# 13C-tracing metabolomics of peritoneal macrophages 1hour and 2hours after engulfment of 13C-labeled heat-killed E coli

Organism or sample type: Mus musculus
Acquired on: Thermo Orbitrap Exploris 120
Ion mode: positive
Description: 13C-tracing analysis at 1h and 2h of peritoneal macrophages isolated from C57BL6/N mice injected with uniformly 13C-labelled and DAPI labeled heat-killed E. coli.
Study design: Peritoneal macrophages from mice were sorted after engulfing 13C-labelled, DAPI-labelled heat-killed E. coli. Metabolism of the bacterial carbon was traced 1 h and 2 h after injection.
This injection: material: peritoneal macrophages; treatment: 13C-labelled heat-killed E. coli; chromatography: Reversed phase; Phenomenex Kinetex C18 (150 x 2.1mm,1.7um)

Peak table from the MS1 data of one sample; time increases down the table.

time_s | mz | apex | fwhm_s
127 | 549.380 | 2.3e5 | 2
127 | 112.087 | 1.4e5 | 3
127 | 256.582 | 9.9e4 | 2
127 | 816.705 | 9.4e4 | 19
127 | 74.060 | 8.8e4 | 5
127 | 165.076 | 8.6e4 | 2
127 | 135.079 | 8.6e4 | 2
127 | 452.249 | 7.5e4 | 3
127 | 502.280 | 7.1e4 | 2
127 | 505.108 | 6.9e4 | 2
127 | 140.118 | 5.7e4 | 3
127 | 183.988 | 5.2e4 | 2
127 | 478.220 | 5.1e4 | 2
127 | 527.367 | 3.9e5 | 2
127 | 295.190 | 2.4e5 | 2
127 | 527.275 | 1.4e5 | 3
127 | 406.338 | 1.1e5 | 5
127 | 748.528 | 1.1e5 | 17
127 | 787.669 | 9.2e4 | 21
127 | 786.505 | 5.1e4 | 11
128 | 505.353 | 6.6e5 | 2
128 | 298.347 | 4.5e5 | 2
128 | 158.964 | 2.2e5 | 6
128 | 507.831 | 1.2e5 | 2
128 | 529.844 | 1.1e5 | 2
128 | 765.526 | 1.1e5 | 14
128 | 681.495 | 9.1e4 | 3
128 | 554.273 | 8.5e4 | 3
128 | 399.349 | 7.7e4 | 7
128 | 255.195 | 7.4e4 | 4
128 | 774.601 | 5.4e4 | 5
128 | 452.277 | 4.9e4 | 2
128 | 814.689 | 5.2e5 | 22
128 | 407.346 | 3.8e5 | 19
128 | 485.818 | 3.0e5 | 2
128 | 201.185 | 2.5e5 | 2
128 | 790.539 | 1.5e5 | 15
128 | 378.212 | 1.3e5 | 1
128 | 746.572 | 1.2e5 | 26
128 | 718.575 | 1.1e5 | 14
